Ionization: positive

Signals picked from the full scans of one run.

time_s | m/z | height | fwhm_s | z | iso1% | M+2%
216 | 349.184 | 8.1e0 | 3 | - | - | -
217 | 338.549 | 1.5e1 | 4 | - | - | -
218 | 130.165 | 2.8e1 | 4 | - | - | -
218 | 437.188 | 2.6e1 | 6 | - | - | -
218 | 130.969 | 2.3e1 | 3 | - | - | -
219 | 368.124 | 2.1e1 | 4 | - | - | -
219 | 115.967 | 9.1e0 | 15 | - | - | -
219 | 727.219 | 5.0e1 | 3 | 1 | 24 | -
219 | 547.154 | 9.1e0 | 5 | - | - | -
220 | 845.219 | 3.1e1 | 4 | - | - | -
220 | 158.003 | 9.5e0 | 6 | - | - | -
221 | 201.010 | 1.6e1 | 5 | - | - | -
222 | 102.094 | 2.8e1 | 19 | - | - | -
222 | 655.196 | 5.4e1 | 3 | - | - | -
222 | 773.224 | 3.9e1 | 2 | - | - | -
222 | 130.972 | 2.2e1 | 6 | - | - | -
222 | 111.983 | 1.1e1 | 7 | - | - | -
223 | 744.222 | 1.8e1 | 4 | - | - | -
224 | 158.969 | 5.0e1 | 20 | - | - | -
224 | 112.020 | 1.0e1 | 6 | - | - | -
225 | 114.975 | 8.1e0 | 4 | - | - | -
225 | 130.968 | 1.9e1 | 8 | - | - | -
225 | 111.026 | 1.5e1 | 4 | - | - | -
227 | 634.564 | 1.2e1 | 6 | - | - | -
228 | 681.090 | 4.5e1 | 4 | - | - | -
228 | 619.128 | 2.2e1 | 3 | - | - | -
228 | 177.062 | 1.1e1 | 5 | - | - | -
228 | 599.137 | 9.8e0 | 3 | - | - | -
229 | 680.092 | 4.8e1 | 4 | - | - | -
229 | 603.138 | 5.0e1 | 4 | - | - | -
229 | 619.109 | 2.6e1 | 4 | - | - | -
229 | 475.260 | 9.1e0 | 6 | - | - | -
230 | 683.097 | 1.5e1 | 3 | - | - | -
230 | 1213.227 | 1.2e1 | 3 | - | - | -
230 | 727.213 | 5.7e1 | 3 | - | - | -
230 | 607.609 | 5.3e1 | 3 | - | - | -
230 | 596.144 | 1.5e1 | 3 | - | - | -
230 | 1193.322 | 1.4e1 | 3 | - | - | -
231 | 339.552 | 1.3e1 | 5 | - | - | -
231 | 319.040 | 9.1e0 | 6 | - | - | -
232 | 1725.458 | 3.1e1 | 2 | - | - | -
232 | 1199.246 | 4.2e1 | 3 | - | - | -
232 | 600.109 | 3.6e1 | 2 | 2 | 44 | -
233 | 330.563 | 1.2e1 | 3 | - | - | -
233 | 310.050 | 1.0e1 | 4 | - | - | -
233 | 587.149 | 3.4e1 | 2 | - | - | -
233 | 377.159 | 2.2e1 | 4 | - | - | -
233 | 341.151 | 1.9e1 | 6 | - | - | -
234 | 458.233 | 2.9e1 | 3 | - | - | -
234 | 745.355 | 1.7e1 | 3 | - | - | -
234 | 637.142 | 1.6e1 | 4 | - | - | -
235 | 201.010 | 9.1e0 | 6 | - | - | -
235 | 110.022 | 8.1e0 | 6 | - | - | -
235 | 143.968 | 7.1e0 | 6 | - | - | -
235 | 633.154 | 5.5e1 | 4 | - | - | -
235 | 615.163 | 4.9e1 | 4 | - | - | -
235 | 333.042 | 2.4e1 | 5 | - | - | -
235 | 754.085 | 1.9e1 | 2 | - | - | -
235 | 151.117 | 9.1e0 | 4 | - | - | -
236 | 488.295 | 1.1e1 | 4 | - | - | -
236 | 516.160 | 1.1e1 | 4 | - | - | -
236 | 515.143 | 3.8e1 | 4 | - | - | -
237 | 179.074 | 1.8e1 | 3 | - | - | -
237 | 111.987 | 1.0e1 | 3 | - | - | -
237 | 111.023 | 2.8e1 | 10 | - | - | -
237 | 100.510 | 8.1e0 | 4 | - | - | -
238 | 186.963 | 2.0e1 | 4 | - | - | -
238 | 461.265 | 1.3e1 | 5 | - | - | -
238 | 185.990 | 1.2e1 | 4 | - | - | -
239 | 128.958 | 3.2e1 | 8 | - | - | -
239 | 100.514 | 7.1e0 | 5 | - | - | -
239 | 596.174 | 5.5e1 | 5 | - | - | -
240 | 113.969 | 5.5e1 | 10 | - | - | -
240 | 155.005 | 2.1e1 | 10 | - | - | -
240 | 430.251 | 9.1e0 | 5 | - | - | -
241 | 109.073 | 1.1e1 | 3 | - | - | -
242 | 155.077 | 3.3e1 | 3 | - | - | -
242 | 388.056 | 4.7e1 | 3 | - | - | -
243 | 664.082 | 5.6e1 | 5 | - | - | -
243 | 603.124 | 3.7e1 | 2 | - | - | -
243 | 416.237 | 2.9e1 | 3 | - | - | -
243 | 900.650 | 1.7e1 | 2 | - | - | -
244 | 565.726 | 4.1e1 | 4 | - | - | -
244 | 246.192 | 2.3e1 | 4 | - | - | -
244 | 445.113 | 2.1e1 | 3 | - | - | -
244 | 1182.226 | 5.0e1 | 4 | - | - | -
244 | 619.081 | 4.8e1 | 6 | - | - | -
244 | 1521.305 | 2.9e1 | 3 | - | - | -
244 | 1152.293 | 2.0e1 | 3 | - | - | -
244 | 1168.257 | 1.2e1 | 4 | - | - | -
245 | 787.235 | 3.7e1 | 3 | - | - | -
245 | 597.166 | 1.6e1 | 5 | - | - | -
245 | 787.613 | 1.1e1 | 4 | - | - | -
245 | 665.083 | 3.7e1 | 4 | - | - | -
245 | 565.878 | 2.1e1 | 3 | - | - | -
245 | 439.009 | 1.6e1 | 3 | - | - | -
246 | 1695.486 | 3.7e1 | 5 | - | - | -
246 | 431.099 | 3.0e1 | 4 | - | - | -
246 | 666.095 | 1.5e1 | 7 | - | - | -
247 | 1067.201 | 2.0e1 | 3 | - | - | -
247 | 481.099 | 2.5e1 | 4 | - | - | -
249 | 593.139 | 3.3e1 | 5 | - | - | -
249 | 619.093 | 4.9e1 | 3 | - | - | -
249 | 664.092 | 4.2e1 | 4 | - | - | -
249 | 1694.442 | 3.3e1 | 3 | - | - | -
249 | 772.183 | 3.2e1 | 2 | - | - | -
249 | 603.116 | 3.1e1 | 5 | - | - | -
249 | 1747.407 | 2.9e1 | 5 | - | - | -
249 | 610.265 | 2.5e1 | 8 | - | - | -
250 | 591.617 | 3.3e1 | 4 | - | - | -
250 | 330.559 | 2.4e1 | 5 | - | - | -
250 | 1695.496 | 2.4e1 | 3 | - | - | -
250 | 594.150 | 1.9e1 | 7 | - | - | -
250 | 660.098 | 1.3e1 | 5 | - | - | -
251 | 111.024 | 2.4e1 | 5 | - | - | -
251 | 112.021 | 1.3e1 | 6 | - | - | -
252 | 158.014 | 9.1e0 | 14 | - | - | -
252 | 182.984 | 2.0e1 | 3 | - | - | -
252 | 579.189 | 1.4e1 | 3 | - | - | -
253 | 139.983 | 1.0e1 | 4 | - | - | -
254 | 114.975 | 7.1e0 | 5 | - | - | -
257 | 487.047 | 1.4e1 | 3 | - | - | -
257 | 690.112 | 1.0e1 | 3 | - | - | -
257 | 650.101 | 4.2e1 | 4 | - | - | -
257 | 1836.434 | 2.6e1 | 3 | - | - | -
257 | 619.148 | 2.1e1 | 3 | - | - | -
257 | 169.979 | 8.1e0 | 4 | - | - | -
258 | 529.053 | 3.4e1 | 5 | 1 | 21 | -
258 | 552.327 | 4.0e1 | 4 | - | - | -
258 | 185.992 | 1.8e1 | 5 | - | - | -
259 | 128.959 | 2.5e1 | 5 | - | - | -
260 | 209.094 | 1.3e1 | 6 | - | - | -
260 | 110.021 | 9.1e0 | 4 | - | - | -
261 | 612.181 | 2.3e1 | 5 | - | - | -
261 | 593.161 | 3.2e1 | 5 | - | - | -
261 | 100.513 | 1.1e1 | 4 | - | - | -
261 | 111.992 | 1.0e1 | 4 | - | - | -
262 | 130.971 | 3.4e1 | 6 | - | - | -
262 | 578.169 | 2.0e1 | 5 | - | - | -
262 | 236.193 | 1.2e1 | 5 | - | - | -
262 | 201.126 | 9.1e0 | 5 | - | - | -
263 | 202.095 | 5.6e1 | 4 | - | - | -
263 | 105.036 | 4.1e1 | 4 | - | - | -
263 | 102.096 | 2.3e1 | 6 | - | - | -
263 | 755.182 | 1.9e1 | 3 | - | - | -
264 | 143.110 | 2.2e1 | 4 | - | - | -
264 | 841.143 | 3.8e1 | 4 | - | - | -
264 | 143.114 | 2.4e1 | 3 | - | - | -
265 | 647.173 | 5.3e1 | 3 | 1 | 35 | -
265 | 801.191 | 4.5e1 | 4 | - | - | -
265 | 786.207 | 3.4e1 | 3 | - | - | -
265 | 1574.442 | 3.4e1 | 2 | - | - | -
265 | 801.210 | 4.9e1 | 3 | - | - | -
265 | 1302.272 | 4.0e1 | 3 | - | - | -
265 | 340.061 | 3.2e1 | 4 | - | - | -
265 | 835.218 | 1.9e1 | 3 | - | - | -
266 | 143.964 | 7.1e0 | 2 | - | - | -
267 | 575.192 | 2.0e1 | 3 | - | - | -
267 | 804.441 | 2.6e1 | 3 | - | - | -
267 | 528.292 | 1.7e1 | 2 | - | - | -
267 | 185.997 | 1.1e1 | 4 | - | - | -
268 | 611.172 | 4.2e1 | 15 | - | - | -
268 | 804.417 | 3.4e1 | 3 | - | - | -
268 | 804.765 | 1.5e1 | 5 | - | - | -
268 | 158.964 | 4.7e1 | 4 | - | - | -
268 | 112.961 | 7.1e0 | 2 | - | - | -
269 | 112.020 | 1.3e1 | 10 | - | - | -
269 | 475.246 | 1.2e1 | 3 | - | - | -
269 | 127.044 | 9.1e0 | 4 | - | - | -
269 | 542.218 | 2.8e1 | 4 | - | - | -
269 | 771.221 | 2.5e1 | 5 | - | - | -
269 | 111.988 | 7.1e0 | 3 | - | - | -
270 | 496.228 | 5.2e1 | 5 | - | - | -
270 | 593.163 | 4.1e1 | 7 | - | - | -
270 | 567.177 | 4.3e1 | 3 | - | - | -
271 | 610.163 | 4.0e1 | 4 | - | - | -
271 | 778.088 | 2.5e1 | 4 | - | - | -
271 | 1366.308 | 5.3e1 | 3 | - | - | -
271 | 100.512 | 8.9e0 | 5 | - | - | -
272 | 128.960 | 3.0e1 | 6 | - | - | -
272 | 627.197 | 1.2e1 | 4 | - | - | -
272 | 110.022 | 1.0e1 | 9 | - | - | -
272 | 177.055 | 9.1e0 | 3 | - | - | -
272 | 703.143 | 8.1e0 | 3 | - | - | -
272 | 851.275 | 3.3e1 | 6 | - | - | -
272 | 201.132 | 1.8e1 | 4 | - | - | -
273 | 578.154 | 1.6e1 | 5 | - | - | -
273 | 130.972 | 2.5e1 | 6 | - | - | -
273 | 186.966 | 2.2e1 | 5 | - | - | -
274 | 102.096 | 2.3e1 | 7 | - | - | -
275 | 819.215 | 3.3e1 | 4 | - | - | -
275 | 771.199 | 2.5e1 | 3 | - | - | -
275 | 811.129 | 2.4e1 | 3 | - | - | -
276 | 155.008 | 2.7e1 | 8 | - | - | -
276 | 235.189 | 1.6e1 | 5 | - | - | -
276 | 115.973 | 1.0e1 | 6 | - | - | -
277 | 155.003 | 2.3e1 | 5 | - | - | -
277 | 107.076 | 1.5e1 | 3 | - | - | -
278 | 554.234 | 3.1e1 | 3 | - | - | -
278 | 612.176 | 1.5e1 | 5 | - | - | -
